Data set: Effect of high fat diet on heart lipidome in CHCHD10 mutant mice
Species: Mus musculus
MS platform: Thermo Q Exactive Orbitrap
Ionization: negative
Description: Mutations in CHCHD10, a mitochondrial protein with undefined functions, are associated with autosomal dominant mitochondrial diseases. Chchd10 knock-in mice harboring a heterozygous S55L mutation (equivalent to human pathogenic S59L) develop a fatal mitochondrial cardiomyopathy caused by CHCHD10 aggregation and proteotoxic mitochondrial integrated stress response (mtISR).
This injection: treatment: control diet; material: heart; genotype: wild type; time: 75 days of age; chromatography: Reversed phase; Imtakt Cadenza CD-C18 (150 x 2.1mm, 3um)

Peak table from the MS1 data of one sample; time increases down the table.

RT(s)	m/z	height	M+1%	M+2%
388	586.290	1.0e5	-	-
388	1074.674	7.8e4	48	-
388	630.264	7.5e4	-	-
388	511.321	7.0e4	-	-
388	953.562	5.9e4	-	-
388	673.284	5.5e4	-	-
389	574.317	5.9e5	29	-
389	993.665	5.6e5	48	15
389	447.092	5.0e5	28	10
389	621.313	4.5e5	34	-
389	583.314	3.9e5	25	-
389	401.086	3.8e5	20	-
389	1006.686	2.9e5	60	19
389	569.297	2.4e5	-	-
389	543.296	2.2e5	20	29
389	605.297	2.1e5	31	-
389	931.580	1.8e5	41	-
389	531.348	1.6e5	40	-
389	637.287	1.4e5	-	-
389	1061.651	1.2e5	-	-
389	489.277	1.0e5	31	-
389	585.262	9.3e4	56	93
389	992.659	7.2e4	-	-
389	288.292	7.0e4	-	-
389	265.148	6.9e4	-	-
389	611.284	6.0e4	-	-
391	986.621	7.3e5	52	18
391	615.296	3.1e5	32	-
391	963.633	1.6e5	-	-
391	970.677	1.6e5	-	-
391	562.255	1.4e5	-	-
391	552.319	1.4e5	-	-
391	626.266	1.4e5	-	-
391	689.300	1.4e5	-	-
391	671.350	1.4e5	-	-
391	329.047	1.3e5	-	-
391	1472.962	1.3e5	-	-
391	483.325	1.1e5	-	-
391	638.305	1.0e5	-	-
391	633.269	1.0e5	-	-
391	631.262	9.6e4	-	-
391	1084.597	8.9e4	-	-
391	345.243	8.5e4	-	-
391	658.501	6.7e4	-	-
391	1116.577	5.8e4	49	-
391	626.226	5.5e4	-	-
392	957.594	7.3e5	60	20
392	563.272	6.6e5	28	5
392	592.362	5.2e5	-	-
392	979.577	4.3e5	51	16
392	614.269	3.8e5	29	-
392	576.272	2.9e5	33	-
392	439.273	1.7e5	33	-
392	598.253	1.7e5	-	-
392	504.309	1.6e5	-	-
392	1054.608	1.6e5	-	-
392	536.253	1.5e5	-	-
392	999.642	1.5e5	59	-
392	1002.596	1.2e5	40	-
392	676.240	1.2e5	-	-
392	682.256	9.9e4	-	-
392	1071.599	9.8e4	-	-
392	281.248	9.6e4	-	-
392	579.245	9.0e4	-	-
392	578.220	7.6e4	-	-
392	623.218	5.8e4	-	-
392	670.320	5.5e4	-	-
393	619.222	9.7e4	26	-
393	538.250	6.2e4	-	-
393	478.020	5.9e4	-	-
394	1100.603	2.8e5	93	26
394	231.932	2.7e5	-	-
394	957.635	2.5e5	62	-
394	608.252	2.5e5	31	-
394	1085.666	1.7e5	60	-
394	1078.615	1.7e5	57	-
394	1108.651	1.3e5	-	-
394	630.242	8.8e4	-	-
394	1025.615	8.3e4	65	-
394	483.300	7.5e4	-	-
394	666.240	6.6e4	-	-
394	1122.595	6.3e4	-	-
395	592.324	4.3e5	28	-
395	464.315	3.9e5	33	-
395	514.307	1.4e5	36	-
395	699.245	1.1e5	-	-
395	346.056	1.1e5	-	-
395	437.246	9.5e4	-	-
395	1079.663	8.0e4	-	-
395	568.326	6.5e4	-	-
395	362.875	5.6e4	-	-
396	684.299	3.9e5	28	5
396	735.296	3.1e5	32	-
396	1199.648	2.3e5	99	29
396	729.278	1.7e5	34	-
396	719.279	1.5e5	41	-
396	683.282	1.4e5	-	-
396	1221.628	1.4e5	75	-
396	576.308	1.1e5	-	-
396	660.312	1.0e5	-	-
396	1094.653	7.9e4	-	-
396	694.244	7.5e4	-	-
396	608.297	7.4e4	-	-
396	654.293	7.3e4	-	-
396	819.255	6.4e4	-	-
398	657.279	1.3e5	-	-
398	751.269	1.2e5	-	-
398	580.362	1.2e5	-	-
398	752.286	1.1e5	-	-
398	698.237	9.0e4	-	-
398	803.283	8.2e4	-	-
398	797.267	7.1e4	-	-
398	248.922	6.4e4	-	-
399	557.363	1.6e5	34	-
399	511.305	1.1e5	23	-
400	595.319	4.0e5	29	-
401	681.297	2.2e5	38	-
401	671.268	1.2e5	59	-
404	390.269	6.7e5	22	5
404	618.340	6.9e4	36	-
405	550.352	6.9e5	28	5
405	537.320	5.6e4	-	-
406	504.310	2.5e5	29	-
406	689.323	1.7e5	62	22
406	594.341	9.9e4	35	-
406	571.337	8.6e4	31	-
408	618.378	7.1e4	34	-
410	620.359	2.0e5	32	-
410	593.341	6.1e4	-	-
413	521.261	6.3e5	22	4
413	552.368	5.2e5	27	6
413	572.259	4.4e5	28	-
413	873.575	3.7e5	47	14
413	579.292	3.0e5	35	-
413	895.557	2.7e5	47	14
413	534.261	2.1e5	27	-
413	494.242	1.9e5	22	31
413	566.242	1.8e5	25	-
413	520.245	1.5e5	-	-
413	580.362	1.4e5	36	-
413	589.250	1.4e5	19	-
413	596.283	1.2e5	32	-
413	634.229	1.1e5	28	-
413	948.596	9.9e4	59	-
413	963.543	7.5e4	50	-
413	536.208	7.2e4	25	-
414	556.243	1.8e5	34	-
414	640.247	1.5e5	16	-
414	588.233	1.1e5	-	-
414	970.578	1.1e5	47	-
414	537.235	8.1e4	-	-
414	562.228	6.4e4	22	-
414	624.230	6.3e4	32	-
414	956.121	6.0e4	-	-
414	656.220	5.9e4	-	-
415	490.375	1.5e5	37	-
415	647.280	7.7e4	35	-
415	520.385	5.9e4	31	-
419	283.264	9.4e4	20	-
419	472.365	7.1e4	26	-
420	647.351	3.2e5	36	8
420	574.317	2.9e5	28	-
420	899.591	7.9e4	44	-
420	547.299	6.8e4	-	-
421	466.294	7.3e5	27	4
421	534.282	9.3e4	20	-
421	614.248	5.6e4	-	-
423	547.278	3.9e5	26	-
423	598.275	3.0e5	27	7
423	560.277	1.4e5	25	-
423	925.607	1.3e5	57	-
423	582.259	1.2e5	25	-
423	566.368	1.2e5	25	-
423	947.588	1.1e5	-	-
423	666.263	1.1e5	26	-
423	546.261	1.1e5	-	-
423	592.258	1.1e5	30	-
423	660.246	9.9e4	-	-
423	520.259	9.4e4	-	-
423	615.266	7.6e4	32	-
424	309.280	3.5e5	23	-
424	498.381	2.5e5	36	5
424	438.301	6.4e4	31	-
427	492.310	1.0e5	28	-
429	271.228	1.8e5	18	-
429	585.353	1.6e5	28	-
429	620.335	6.0e4	-	-
430	636.351	2.7e5	32	7
430	704.338	9.8e4	30	8
430	558.335	7.3e4	-	-
430	508.342	6.8e4	32	-
431	464.317	1.0e5	24	-
432	550.318	6.6e5	29	-
432	523.299	2.5e5	-	-
432	533.328	9.5e4	28	-
432	487.322	9.4e4	27	-
432	525.295	9.2e4	39	-
434	613.337	5.9e4	38	-
435	594.379	2.4e5	31	8
437	626.349	1.5e5	30	5
437	371.292	6.5e4	26	-
443	576.333	6.5e5	33	5
443	789.315	8.4e4	-	-
443	840.312	7.4e4	-	-
443	673.366	7.1e4	26	-
443	437.268	6.3e4	-	-
444	549.314	3.9e5	-	-
444	688.321	2.7e5	-	-
444	551.310	1.2e5	-	-
444	365.231	9.7e4	-	-
444	382.221	7.5e4	-	-
444	773.329	7.3e4	-	-
444	706.343	7.1e4	-	-
444	736.278	6.4e4	-	-
446	513.337	3.5e5	27	-
446	627.328	3.2e5	-	-
446	1149.684	1.5e5	-	-
446	612.388	1.4e5	-	-
446	628.317	1.3e5	-	-
446	717.295	1.1e5	-	-
446	1296.689	8.6e4	-	-
446	489.313	7.3e4	-	-
446	277.122	7.2e4	-	-
447	626.320	3.6e5	-	-
447	1176.700	3.3e5	65	26
447	682.341	1.8e5	-	-
447	714.293	1.6e5	-	-
447	568.007	1.6e5	-	-
447	1466.973	1.5e5	-	-
447	283.264	1.5e5	-	-
447	1190.644	1.3e5	65	-
447	608.356	9.5e4	-	-
447	755.296	8.6e4	-	-
448	652.324	5.5e5	-	-
448	1227.701	4.4e5	61	27
448	1081.697	4.0e5	53	41
448	1003.673	3.8e5	41	10
448	612.352	3.7e5	37	-
448	1143.696	2.9e5	76	-
448	1175.687	2.5e5	-	-
448	1221.682	2.1e5	69	-
448	1243.673	1.3e5	116	-
448	1266.984	1.1e5	-	-
448	236.105	8.7e4	-	-
448	294.179	8.3e4	-	-
448	834.532	7.8e4	-	-
449	698.320	5.2e5	39	-
449	720.311	2.2e5	-	-
449	713.285	1.8e5	-	-
449	709.441	1.4e5	-	-
449	1150.688	1.4e5	63	-
449	568.727	1.4e5	-	-
449	1211.683	1.1e5	46	-
449	788.299	1.1e5	-	-
449	1289.668	9.2e4	75	-
449	656.377	8.7e4	-	-
449	1238.671	7.8e4	-	-
450	271.228	2.2e5	-	-
450	548.297	1.9e5	-	-
450	1295.688	1.3e5	-	-
450	669.410	9.1e4	-	-
450	718.291	8.5e4	-	-
450	683.346	7.7e4	-	-
450	613.392	5.7e4	-	-
451	653.342	5.0e5	28	-
451	638.355	3.2e5	26	-
451	716.292	2.5e5	-	-
451	766.308	2.3e5	37	-
451	721.328	1.6e5	38	-
451	756.308	1.2e5	23	-
451	781.274	1.0e5	56	-
451	834.296	9.1e4	-	-
451	611.368	8.0e4	-	-
451	1312.674	7.2e4	-	-
451	738.275	6.9e4	-	-
451	1166.671	6.6e4	-	-
451	750.330	5.8e4	-	-
451	783.299	5.7e4	-	-
453	594.378	7.2e5	35	-
453	705.341	2.9e5	-	-
453	689.323	8.5e4	-	-
453	662.365	8.4e4	33	-
453	737.302	6.6e4	-	-
454	772.324	2.2e5	-	-
454	506.325	1.6e5	26	-
454	705.311	7.5e4	-	-
454	643.312	7.0e4	-	-
455	647.350	1.4e5	51	-
455	694.308	1.2e5	37	-
455	789.314	7.6e4	-	-
456	557.109	6.3e5	34	19
456	620.105	4.5e5	30	19
456	603.114	1.7e5	43	21
456	513.064	1.6e5	25	-
456	593.085	1.1e5	36	53
456	671.102	5.7e4	34	-
457	450.299	3.0e5	25	-
462	602.349	2.2e5	32	-
462	323.259	1.2e5	21	-
462	564.332	1.2e5	-	-
462	752.260	8.6e4	-	-
462	575.330	7.7e4	-	-
463	1071.661	1.4e5	53	-
463	627.258	8.9e4	-	-
463	623.245	7.6e4	-	-
463	792.485	6.1e4	-	-
463	984.152	5.9e4	-	-
463	309.171	5.6e4	-	-
464	1003.674	5.2e5	58	21
464	600.269	3.3e5	-	-
464	617.288	3.2e5	22	-
464	632.259	2.3e5	-	-
464	579.291	2.0e5	22	-
464	581.261	1.8e5	34	-
464	1103.567	1.4e5	-	-
464	1484.989	8.1e4	52	-
464	629.241	7.3e4	-	-
464	554.243	7.0e4	-	-
464	541.268	6.0e4	-	-
466	999.583	3.7e5	65	29
466	1081.586	2.7e5	-	-
466	1014.539	2.3e5	80	-
466	625.231	2.2e5	39	-
466	1113.567	1.3e5	-	-
466	1041.567	1.1e5	64	-
466	828.357	1.0e5	-	-
466	822.426	1.0e5	-	-
466	1063.556	7.6e4	-	-
467	1464.925	6.6e5	-	-
467	610.268	6.6e5	33	-
467	1442.944	6.2e5	79	29
467	564.270	6.1e5	-	-
467	1051.596	5.4e5	60	22
467	621.238	4.7e5	31	-
467	1486.906	4.4e5	65	32
467	580.235	3.0e5	23	45
467	231.932	2.6e5	-	-
467	678.255	2.4e5	-	-
467	667.395	2.0e5	22	-
467	480.032	1.8e5	80	-
467	544.280	1.8e5	-	-
467	1480.893	1.7e5	70	50
467	543.305	1.6e5	52	-
467	672.336	1.5e5	-	-
467	564.287	1.3e5	-	-
467	1059.602	1.2e5	68	-
467	746.243	1.1e5	-	-
467	594.290	1.0e5	-	-
467	685.276	1.0e5	-	-
467	480.594	9.3e4	-	-
467	1502.876	9.1e4	110	-
467	1506.969	8.8e4	-	-
467	1495.856	8.5e4	-	-
467	584.231	8.3e4	-	-
467	658.190	8.0e4	-	-
467	1554.891	7.9e4	-	-
467	595.292	7.5e4	-	-
467	1082.529	7.3e4	83	-
467	827.372	6.8e4	-	-
468	538.268	4.4e5	27	30
468	283.264	3.4e5	24	-
468	1068.584	2.7e5	51	-
468	1045.579	2.5e5	-	-
468	480.585	1.6e5	-	-
468	1067.570	1.5e5	-	-
468	1119.586	1.4e5	73	-
468	605.175	1.3e5	-	-
468	1046.601	1.2e5	44	-
468	634.882	1.1e5	-	-
468	650.223	9.5e4	-	-
468	570.279	9.1e4	-	-
468	694.226	8.9e4	-	-
468	693.221	8.1e4	-	-
468	1549.888	8.0e4	-	-
469	633.277	2.4e5	29	-
469	1082.587	1.6e5	-	-
469	628.240	1.5e5	-	-
469	987.641	9.5e4	70	-
469	1114.569	9.0e4	-	-
469	1062.569	8.2e4	-	-
469	607.172	7.2e4	-	-
470	601.272	1.1e5	-	-
470	679.259	1.1e5	-	-
471	421.272	1.5e5	-	-
471	606.256	1.4e5	29	24
471	700.246	1.0e5	-	-
471	1136.568	7.3e4	-	-
473	684.272	2.7e5	-	-
473	427.158	1.5e5	-	-
473	668.256	1.4e5	25	-
473	236.105	1.0e5	-	-
473	1104.571	8.2e4	-	-
473	574.313	7.7e4	-	-
473	652.363	5.7e4	-	-
474	514.167	3.7e5	42	8
474	293.176	3.2e5	-	-
474	283.243	1.4e5	32	-
474	701.263	9.8e4	33	-
474	503.113	8.5e4	-	-
474	892.503	7.7e4	71	-
